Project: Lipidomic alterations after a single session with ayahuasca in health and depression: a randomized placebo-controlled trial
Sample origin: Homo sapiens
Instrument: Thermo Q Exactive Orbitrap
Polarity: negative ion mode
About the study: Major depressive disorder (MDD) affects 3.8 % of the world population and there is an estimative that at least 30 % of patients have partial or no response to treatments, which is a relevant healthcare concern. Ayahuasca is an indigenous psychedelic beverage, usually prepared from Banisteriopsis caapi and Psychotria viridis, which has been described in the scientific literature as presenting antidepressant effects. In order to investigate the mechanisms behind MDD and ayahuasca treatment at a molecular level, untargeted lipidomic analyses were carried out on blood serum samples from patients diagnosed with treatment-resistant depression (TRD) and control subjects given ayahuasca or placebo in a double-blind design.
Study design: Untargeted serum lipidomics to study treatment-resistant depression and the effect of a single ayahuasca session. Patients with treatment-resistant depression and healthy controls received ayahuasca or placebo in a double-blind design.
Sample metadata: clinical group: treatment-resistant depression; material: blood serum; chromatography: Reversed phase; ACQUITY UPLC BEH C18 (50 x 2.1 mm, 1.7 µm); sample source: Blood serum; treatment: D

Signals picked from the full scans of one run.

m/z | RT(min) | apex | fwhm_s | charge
336.9643 | 8.67 | 2.1e5 | 78 | -
467.2305 | 8.67 | 1.4e5 | 7 | -
183.0330 | 8.67 | 1.3e5 | 15 | -
168.0302 | 8.67 | 1.1e5 | 10 | -
547.2952 | 8.68 | 2.3e5 | 4 | -
431.3375 | 8.68 | 2.1e5 | 6 | -
466.5797 | 8.68 | 1.7e5 | 15 | -
264.9462 | 8.68 | 1.5e5 | 9 | -
466.3443 | 8.69 | 5.2e5 | 68 | -
391.3156 | 8.69 | 3.6e5 | 16 | -
691.5602 | 8.69 | 2.9e5 | 36 | -
909.5497 | 8.69 | 2.5e5 | 5 | 1
466.0411 | 8.69 | 2.0e5 | 60 | -
270.2522 | 8.69 | 1.8e5 | 43 | -
331.1764 | 8.69 | 1.5e5 | 4 | -
485.2134 | 8.69 | 1.5e5 | 7 | -
529.2690 | 8.69 | 1.5e5 | 12 | -
176.9810 | 8.69 | 1.4e5 | 6 | -
255.1241 | 8.69 | 1.3e5 | 8 | -
216.9890 | 8.69 | 1.2e5 | 12 | -
185.1182 | 8.71 | 2.8e5 | 19 | -
468.2468 | 8.71 | 2.1e5 | 4 | -
255.9489 | 8.71 | 1.7e5 | 13 | -
345.1918 | 8.71 | 1.6e5 | 7 | -
360.9770 | 8.71 | 1.5e5 | 8 | -
203.0282 | 8.71 | 1.2e5 | 11 | -
141.0111 | 8.72 | 3.0e5 | 14 | -
417.3406 | 8.72 | 2.8e5 | 25 | -
441.0187 | 8.72 | 2.3e5 | 7 | -
411.3483 | 8.72 | 2.2e5 | 45 | -
657.3709 | 8.72 | 2.1e5 | 11 | -
199.1339 | 8.72 | 1.8e5 | 18 | -
299.1501 | 8.72 | 1.7e5 | 27 | -
180.0666 | 8.72 | 1.6e5 | 37 | -
509.3154 | 8.72 | 1.6e5 | 8 | -
621.2081 | 8.72 | 1.5e5 | 12 | -
356.9649 | 8.72 | 1.5e5 | 31 | -
299.1866 | 8.72 | 1.3e5 | 8 | -
168.0196 | 8.72 | 1.3e5 | 7 | -
531.2850 | 8.73 | 4.4e5 | 17 | 1
172.1424 | 8.73 | 2.3e5 | 92 | -
437.0254 | 8.73 | 2.0e5 | 49 | -
271.2282 | 8.73 | 1.8e5 | 13 | -
698.3296 | 8.73 | 1.5e5 | 10 | -
509.3341 | 8.73 | 1.4e5 | 20 | -
112.0016 | 8.73 | 1.2e5 | 6 | -
159.1026 | 8.73 | 1.2e5 | 7 | -
480.3251 | 8.74 | 4.0e5 | 75 | -
525.3093 | 8.74 | 3.0e5 | 15 | -
465.5658 | 8.74 | 3.0e5 | 13 | -
640.2655 | 8.74 | 2.9e5 | 11 | -
603.3067 | 8.74 | 2.0e5 | 50 | -
140.9722 | 8.74 | 1.9e5 | 20 | -
401.2186 | 8.74 | 1.8e5 | 22 | -
357.1918 | 8.74 | 1.8e5 | 36 | -
415.2332 | 8.74 | 1.4e5 | 21 | -
187.1341 | 8.74 | 1.2e5 | 23 | -
641.2613 | 8.76 | 3.3e5 | 11 | 1
515.2814 | 8.76 | 2.8e5 | 14 | -
242.1762 | 8.76 | 2.6e5 | 61 | -
407.2933 | 8.76 | 2.3e5 | 9 | -
364.9855 | 8.76 | 1.9e5 | 33 | -
766.2876 | 8.76 | 1.8e5 | 4 | -
315.1450 | 8.76 | 1.8e5 | 55 | -
157.0505 | 8.76 | 1.8e5 | 12 | -
446.2609 | 8.76 | 1.6e5 | 11 | -
116.5792 | 8.76 | 1.6e5 | 63 | -
581.5162 | 8.76 | 1.2e5 | 7 | -
542.3005 | 8.77 | 3.8e5 | 7 | -
484.2646 | 8.77 | 2.8e5 | 58 | -
449.0990 | 8.77 | 2.7e5 | 23 | -
681.3020 | 8.77 | 2.4e5 | 7 | -
209.0043 | 8.77 | 2.0e5 | 12 | -
369.3013 | 8.77 | 1.9e5 | 10 | -
354.0142 | 8.77 | 1.4e5 | 5 | -
461.2403 | 8.77 | 1.3e5 | 5 | -
256.9460 | 8.77 | 1.2e5 | 9 | -
297.2800 | 8.78 | 2.9e5 | 24 | -
139.0070 | 8.78 | 2.5e5 | 20 | -
224.0232 | 8.78 | 2.1e5 | 17 | -
463.3284 | 8.78 | 2.0e5 | 35 | -
541.3473 | 8.78 | 1.8e5 | 6 | -
510.3540 | 8.78 | 1.8e5 | 21 | -
637.3053 | 8.78 | 1.8e5 | 47 | -
375.1662 | 8.78 | 1.5e5 | 20 | -
537.4868 | 8.78 | 1.3e5 | 7 | -
465.0384 | 8.79 | 4.8e5 | 25 | -
592.3204 | 8.79 | 1.6e5 | 24 | -
431.2280 | 8.79 | 1.3e5 | 12 | -
967.5532 | 8.79 | 1.3e5 | 4 | -
438.2777 | 8.79 | 1.1e5 | 7 | -
116.4532 | 8.79 | 1.1e5 | 14 | -
407.2823 | 8.80 | 4.9e5 | 52 | -
465.5737 | 8.80 | 4.8e5 | 6 | -
839.5739 | 8.80 | 2.5e5 | 6 | -
285.2708 | 8.80 | 2.0e5 | 29 | -
855.5928 | 8.80 | 1.9e5 | 20 | -
330.8928 | 8.80 | 1.8e5 | 24 | -
141.0620 | 8.80 | 1.7e5 | 14 | -
551.3428 | 8.80 | 1.6e5 | 16 | -
622.2095 | 8.80 | 1.4e5 | 7 | -
116.0799 | 8.80 | 1.2e5 | 11 | -
269.0132 | 8.80 | 1.1e5 | 6 | -
217.0137 | 8.82 | 3.6e5 | 37 | -
325.3112 | 8.82 | 3.1e5 | 41 | -
306.0266 | 8.82 | 2.0e5 | 14 | -
192.1394 | 8.82 | 1.4e5 | 8 | -
271.2282 | 8.82 | 1.4e5 | 4 | -
516.9348 | 8.82 | 1.3e5 | 8 | -
248.0799 | 8.83 | 2.4e5 | 5 | -
852.6116 | 8.83 | 1.9e5 | 19 | -
227.1654 | 8.83 | 1.7e5 | 52 | -
173.1180 | 8.83 | 1.4e5 | 12 | -
625.2866 | 8.83 | 1.4e5 | 9 | -
393.1720 | 8.83 | 9.8e4 | 6 | -
487.2897 | 8.84 | 2.7e5 | 47 | -
331.1761 | 8.84 | 1.7e5 | 9 | -
495.3178 | 8.84 | 1.6e5 | 23 | -
911.5660 | 8.84 | 1.4e5 | 5 | -
418.9138 | 8.84 | 1.4e5 | 13 | -
137.0274 | 8.85 | 4.1e5 | 8 | -
229.1080 | 8.85 | 1.6e5 | 6 | -
365.2662 | 8.86 | 4.9e5 | 59 | -
141.0112 | 8.86 | 2.5e5 | 9 | -
814.5605 | 8.86 | 2.2e5 | 33 | -
476.9854 | 8.86 | 2.0e5 | 6 | -
379.2520 | 8.86 | 1.7e5 | 17 | -
259.1189 | 8.86 | 1.6e5 | 13 | -
255.9487 | 8.86 | 1.2e5 | 7 | -
301.0108 | 8.86 | 1.0e5 | 8 | -
854.5925 | 8.88 | 3.7e5 | 10 | -
411.3487 | 8.88 | 9.1e4 | 4 | -
173.0818 | 8.89 | 1.5e5 | 18 | -
588.3066 | 8.90 | 1.6e5 | 4 | -
291.0077 | 8.90 | 1.4e5 | 6 | -
163.0400 | 8.90 | 1.2e5 | 5 | -
229.1443 | 8.90 | 1.1e5 | 7 | -
216.9178 | 8.91 | 1.8e5 | 27 | -
361.1871 | 8.91 | 1.6e5 | 7 | -
241.1447 | 8.91 | 1.6e5 | 4 | -
358.9455 | 8.91 | 1.3e5 | 19 | -
202.0294 | 8.92 | 3.4e5 | 33 | -
391.3055 | 8.92 | 2.9e5 | 50 | -
522.2389 | 8.92 | 1.6e5 | 9 | -
155.1077 | 8.92 | 1.4e5 | 5 | -
255.1239 | 8.92 | 1.4e5 | 14 | -
327.2538 | 8.92 | 1.4e5 | 9 | -
168.0302 | 8.92 | 1.1e5 | 12 | -
629.3012 | 8.92 | 1.1e5 | 4 | -
508.4807 | 8.94 | 1.9e5 | 26 | -
360.0167 | 8.94 | 1.8e5 | 9 | -
396.9837 | 8.94 | 1.7e5 | 13 | -
201.0769 | 8.94 | 1.7e5 | 18 | -
287.0448 | 8.94 | 1.6e5 | 5 | -
165.0407 | 8.94 | 1.4e5 | 10 | -
200.1737 | 8.94 | 1.3e5 | 9 | -
517.3013 | 8.94 | 1.2e5 | 9 | -
519.3489 | 8.95 | 2.9e5 | 22 | -
300.0809 | 8.95 | 1.9e5 | 52 | -
239.1289 | 8.95 | 1.8e5 | 29 | -
125.0972 | 8.95 | 1.7e5 | 21 | -
466.5767 | 8.95 | 1.7e5 | 14 | -
217.0877 | 8.95 | 1.6e5 | 49 | -
425.3643 | 8.95 | 1.5e5 | 24 | -
389.1813 | 8.95 | 1.4e5 | 7 | -
264.9462 | 8.95 | 1.3e5 | 9 | -
446.2609 | 8.95 | 1.2e5 | 4 | -
141.0111 | 8.96 | 2.8e5 | 8 | -
509.3158 | 8.96 | 1.7e5 | 7 | -
141.0613 | 8.96 | 1.6e5 | 17 | -
394.9814 | 8.96 | 1.5e5 | 7 | -
157.0505 | 8.96 | 1.4e5 | 24 | -
116.4532 | 8.96 | 1.2e5 | 22 | -
227.1289 | 8.96 | 8.6e4 | 4 | -
731.4772 | 8.97 | 1.7e5 | 19 | -
224.9930 | 8.97 | 1.4e5 | 9 | -
433.3161 | 8.97 | 1.2e5 | 7 | -
887.5658 | 8.99 | 4.6e5 | 6 | -
306.0266 | 8.99 | 1.0e5 | 7 | -
547.2960 | 9.00 | 3.4e5 | 18 | -
146.0247 | 9.00 | 2.2e5 | 51 | -
343.1761 | 9.00 | 1.3e5 | 16 | -
271.2282 | 9.00 | 1.1e5 | 4 | -
345.2283 | 9.00 | 1.0e5 | 7 | -
693.3017 | 9.01 | 2.3e5 | 45 | -
285.2073 | 9.01 | 1.5e5 | 6 | -
853.5893 | 9.02 | 5.4e5 | 30 | -
557.3006 | 9.02 | 5.3e5 | 39 | -
509.3590 | 9.02 | 5.1e5 | 21 | -
465.5741 | 9.02 | 4.8e5 | 11 | -
495.3372 | 9.02 | 3.6e5 | 58 | -
116.3283 | 9.02 | 2.5e5 | 63 | -
228.2049 | 9.02 | 2.3e5 | 19 | -
625.2868 | 9.02 | 2.0e5 | 9 | -
816.5755 | 9.02 | 1.7e5 | 6 | -
621.2083 | 9.02 | 1.6e5 | 17 | -
460.3307 | 9.02 | 1.4e5 | 16 | -
473.2822 | 9.02 | 1.2e5 | 8 | -
122.0328 | 9.02 | 1.1e5 | 6 | -
595.2764 | 9.03 | 3.6e5 | 19 | -
671.2963 | 9.03 | 3.2e5 | 38 | -
141.0223 | 9.03 | 3.0e5 | 28 | -
563.2758 | 9.03 | 2.7e5 | 22 | -
888.5688 | 9.03 | 2.5e5 | 6 | -
694.2482 | 9.03 | 2.4e5 | 39 | -
681.3020 | 9.03 | 2.3e5 | 16 | -
466.3539 | 9.03 | 2.0e5 | 15 | -
287.0449 | 9.03 | 1.8e5 | 5 | -
369.3013 | 9.03 | 1.8e5 | 16 | -
156.9441 | 9.03 | 1.7e5 | 11 | -
381.3737 | 9.03 | 1.7e5 | 9 | -
243.1601 | 9.03 | 1.7e5 | 53 | -
588.3079 | 9.03 | 1.6e5 | 5 | -
116.2039 | 9.03 | 1.5e5 | 63 | -
346.1772 | 9.04 | 2.7e5 | 4 | -
298.2468 | 9.04 | 1.6e5 | 7 | -
567.2248 | 9.04 | 1.4e5 | 9 | -
411.3487 | 9.04 | 1.2e5 | 10 | -
487.2094 | 9.04 | 1.2e5 | 3 | -
217.0136 | 9.06 | 3.9e5 | 20 | -
793.5686 | 9.06 | 1.5e5 | 10 | -
134.8651 | 9.06 | 1.5e5 | 6 | -
693.2473 | 9.07 | 3.7e5 | 46 | -
448.9976 | 9.07 | 1.9e5 | 5 | -
577.5213 | 9.07 | 1.7e5 | 8 | -
566.3800 | 9.07 | 1.6e5 | 7 | -
229.1443 | 9.07 | 1.5e5 | 5 | -
695.2475 | 9.07 | 1.5e5 | 6 | -
445.2576 | 9.08 | 5.1e5 | 36 | -
698.3294 | 9.08 | 2.7e5 | 20 | -
616.2719 | 9.08 | 2.4e5 | 30 | -
302.9990 | 9.08 | 2.0e5 | 79 | -
408.2863 | 9.08 | 1.7e5 | 23 | -
392.9052 | 9.08 | 1.7e5 | 7 | -
216.9889 | 9.08 | 1.6e5 | 23 | -
224.9929 | 9.08 | 1.5e5 | 67 | -
541.3463 | 9.08 | 1.5e5 | 20 | -
204.0266 | 9.08 | 1.0e5 | 4 | -
585.3313 | 9.09 | 5.3e5 | 48 | 1
367.3584 | 9.09 | 3.3e5 | 9 | -
495.3442 | 9.09 | 2.9e5 | 4 | -
492.2465 | 9.09 | 2.5e5 | 8 | -
775.6130 | 9.09 | 2.5e5 | 10 | -
548.3146 | 9.09 | 2.0e5 | 12 | -
509.3157 | 9.09 | 1.5e5 | 11 | -
328.9591 | 9.09 | 1.4e5 | 5 | -
186.1135 | 9.09 | 1.2e5 | 11 | -
330.8928 | 9.11 | 2.5e5 | 4 | -
621.2617 | 9.11 | 2.2e5 | 22 | -
371.1701 | 9.11 | 1.9e5 | 6 | -
517.2796 | 9.11 | 1.4e5 | 17 | -
145.0869 | 9.11 | 1.4e5 | 4 | -
619.3249 | 9.11 | 1.4e5 | 20 | -
375.2030 | 9.11 | 1.3e5 | 9 | -
787.5977 | 9.12 | 4.8e5 | 23 | -
465.3613 | 9.12 | 3.4e5 | 21 | -
377.0032 | 9.12 | 1.9e5 | 4 | -
203.9907 | 9.12 | 1.9e5 | 18 | -
125.0972 | 9.12 | 1.7e5 | 20 | -
396.9833 | 9.12 | 1.7e5 | 9 | -
826.5975 | 9.12 | 1.6e5 | 10 | -
259.1186 | 9.12 | 1.4e5 | 18 | -
582.3772 | 9.13 | 3.6e5 | 12 | -
259.1552 | 9.13 | 1.6e5 | 13 | -
859.6911 | 9.13 | 1.5e5 | 9 | -
264.9464 | 9.13 | 1.4e5 | 7 | -
363.0427 | 9.13 | 1.4e5 | 9 | -
763.5960 | 9.14 | 2.0e5 | 25 | -
301.1657 | 9.14 | 1.7e5 | 38 | -
588.3065 | 9.14 | 1.7e5 | 21 | -
566.3804 | 9.15 | 2.3e5 | 10 | -
199.1340 | 9.15 | 2.0e5 | 31 | -
558.3023 | 9.15 | 1.7e5 | 52 | -
216.9179 | 9.15 | 1.5e5 | 22 | -
112.9824 | 9.15 | 1.4e5 | 12 | -
293.8912 | 9.15 | 1.3e5 | 7 | -
169.0170 | 9.15 | 1.3e5 | 10 | -
466.5841 | 9.15 | 1.2e5 | 4 | -
465.0398 | 9.17 | 3.9e5 | 12 | 1
788.6006 | 9.17 | 3.2e5 | 17 | -
141.0112 | 9.17 | 2.8e5 | 11 | -
407.2654 | 9.17 | 1.7e5 | 24 | -
442.9796 | 9.17 | 1.6e5 | 58 | -
301.0107 | 9.17 | 1.6e5 | 4 | -
365.3427 | 9.17 | 1.5e5 | 7 | -
183.0330 | 9.17 | 1.4e5 | 9 | -
358.9454 | 9.17 | 1.4e5 | 5 | -
127.0765 | 9.17 | 1.3e5 | 7 | -
234.1579 | 9.18 | 2.0e5 | 13 | -
176.9809 | 9.18 | 1.9e5 | 15 | -
140.9722 | 9.18 | 1.8e5 | 94 | -
684.5970 | 9.18 | 1.7e5 | 14 | -
579.5353 | 9.18 | 1.7e5 | 15 | -
217.1080 | 9.18 | 1.6e5 | 36 | -
200.1737 | 9.18 | 1.4e5 | 50 | -
178.0954 | 9.18 | 1.3e5 | 10 | -
354.0140 | 9.18 | 1.3e5 | 6 | -
418.9137 | 9.18 | 1.3e5 | 8 | -
301.1295 | 9.18 | 1.2e5 | 4 | -
625.2876 | 9.18 | 1.2e5 | 4 | -
313.9311 | 9.19 | 2.6e5 | 28 | -
764.6015 | 9.19 | 1.5e5 | 6 | -
445.2432 | 9.19 | 1.2e5 | 5 | -
168.0302 | 9.19 | 1.2e5 | 19 | -
336.9102 | 9.19 | 1.2e5 | 4 | -
245.1031 | 9.19 | 1.1e5 | 3 | -
339.3268 | 9.20 | 5.4e5 | 6 | 1
441.0184 | 9.20 | 1.8e5 | 36 | -
433.3164 | 9.20 | 1.3e5 | 10 | -
454.9810 | 9.20 | 1.1e5 | 9 | -
465.5678 | 9.23 | 2.2e5 | 14 | -
387.2029 | 9.23 | 1.9e5 | 83 | -
767.2855 | 9.23 | 1.6e5 | 22 | -
257.1032 | 9.23 | 1.4e5 | 15 | -
413.2197 | 9.23 | 1.1e5 | 7 | -
863.5654 | 9.24 | 3.2e5 | 6 | -
341.1964 | 9.24 | 1.4e5 | 20 | -
285.1350 | 9.24 | 1.2e5 | 8 | -
255.1238 | 9.24 | 1.1e5 | 6 | -
331.1763 | 9.24 | 1.0e5 | 8 | -
227.1290 | 9.25 | 1.5e5 | 10 | -
357.1920 | 9.26 | 1.5e5 | 25 | -
403.1967 | 9.26 | 1.3e5 | 16 | -
178.1238 | 9.26 | 1.2e5 | 8 | -
112.9824 | 9.26 | 1.1e5 | 21 | -
122.0329 | 9.27 | 1.5e5 | 14 | -
457.9987 | 9.27 | 1.5e5 | 40 | -
217.0170 | 9.27 | 1.2e5 | 4 | -
156.0050 | 9.27 | 1.1e5 | 10 | -
789.6044 | 9.27 | 1.1e5 | 8 | -
361.1871 | 9.27 | 1.0e5 | 4 | -
639.5689 | 9.29 | 3.1e5 | 11 | 1
775.6129 | 9.29 | 3.1e5 | 7 | 1
141.0112 | 9.29 | 2.4e5 | 12 | -
747.3305 | 9.29 | 1.8e5 | 37 | -
563.2746 | 9.29 | 1.8e5 | 10 | -
134.8652 | 9.29 | 1.5e5 | 44 | -
194.9886 | 9.29 | 1.3e5 | 12 | -
113.0609 | 9.29 | 1.3e5 | 22 | -
300.2627 | 9.29 | 1.3e5 | 17 | -
293.8913 | 9.29 | 1.2e5 | 10 | -
215.0100 | 9.30 | 2.1e5 | 123 | -
642.5424 | 9.30 | 1.7e5 | 9 | -
225.1133 | 9.30 | 1.5e5 | 6 | -
173.1182 | 9.30 | 1.4e5 | 26 | -
677.2912 | 9.30 | 1.3e5 | 5 | -
132.8678 | 9.31 | 2.1e5 | 102 | -
392.9052 | 9.31 | 1.3e5 | 9 | -
200.9453 | 9.32 | 2.0e5 | 4 | -
387.3300 | 9.32 | 1.4e5 | 25 | -
264.9461 | 9.32 | 1.3e5 | 6 | -
890.5918 | 9.32 | 1.3e5 | 4 | -
615.5233 | 9.32 | 1.3e5 | 4 | -
393.1709 | 9.32 | 1.0e5 | 6 | -
765.3404 | 9.32 | 1.0e5 | 7 | -
217.0136 | 9.34 | 3.9e5 | 12 | -
465.0337 | 9.34 | 1.8e5 | 14 | -
563.2832 | 9.34 | 1.8e5 | 12 | -
394.9814 | 9.34 | 1.8e5 | 12 | -
893.6109 | 9.34 | 1.5e5 | 34 | -
203.9827 | 9.34 | 1.4e5 | 49 | -
642.2639 | 9.34 | 1.2e5 | 4 | -
345.2282 | 9.34 | 1.0e5 | 7 | -
495.3185 | 9.34 | 9.8e4 | 7 | -
186.1136 | 9.35 | 1.4e5 | 10 | -
216.0045 | 9.35 | 1.3e5 | 11 | -
257.0520 | 9.35 | 1.1e5 | 6 | -
428.9152 | 9.36 | 1.3e5 | 14 | -
364.9858 | 9.36 | 1.2e5 | 7 | -
287.9116 | 9.36 | 1.2e5 | 14 | -
535.3860 | 9.36 | 1.1e5 | 23 | -
226.1451 | 9.36 | 9.5e4 | 5 | -
465.2801 | 9.37 | 5.2e5 | 14 | -
180.0666 | 9.37 | 1.5e5 | 62 | -
241.1809 | 9.37 | 1.3e5 | 12 | -
681.3019 | 9.37 | 1.3e5 | 15 | -
354.0142 | 9.37 | 1.1e5 | 9 | -
305.1606 | 9.37 | 9.7e4 | 4 | -
259.1190 | 9.38 | 1.7e5 | 15 | -
162.0196 | 9.38 | 1.7e5 | 54 | -
271.2282 | 9.38 | 1.7e5 | 15 | -
327.2540 | 9.38 | 1.2e5 | 16 | -
299.1865 | 9.38 | 9.1e4 | 4 | -
471.2903 | 9.40 | 2.0e5 | 16 | -
495.3433 | 9.40 | 1.7e5 | 4 | -
345.1556 | 9.40 | 1.3e5 | 12 | -
215.1289 | 9.40 | 1.3e5 | 32 | -
298.2469 | 9.40 | 1.2e5 | 7 | -
122.0328 | 9.40 | 1.1e5 | 14 | -
669.2574 | 9.40 | 1.1e5 | 8 | -
433.2088 | 9.40 | 9.0e4 | 6 | -
137.0275 | 9.41 | 4.5e5 | 20 | -
319.0339 | 9.41 | 2.1e5 | 65 | -
173.0819 | 9.41 | 1.5e5 | 15 | -
479.3051 | 9.41 | 1.3e5 | 11 | -
479.3748 | 9.41 | 1.1e5 | 8 | -
187.1340 | 9.41 | 9.5e4 | 7 | -
311.9017 | 9.42 | 1.3e5 | 11 | -
159.1026 | 9.42 | 1.2e5 | 5 | -
375.1664 | 9.43 | 1.5e5 | 32 | -
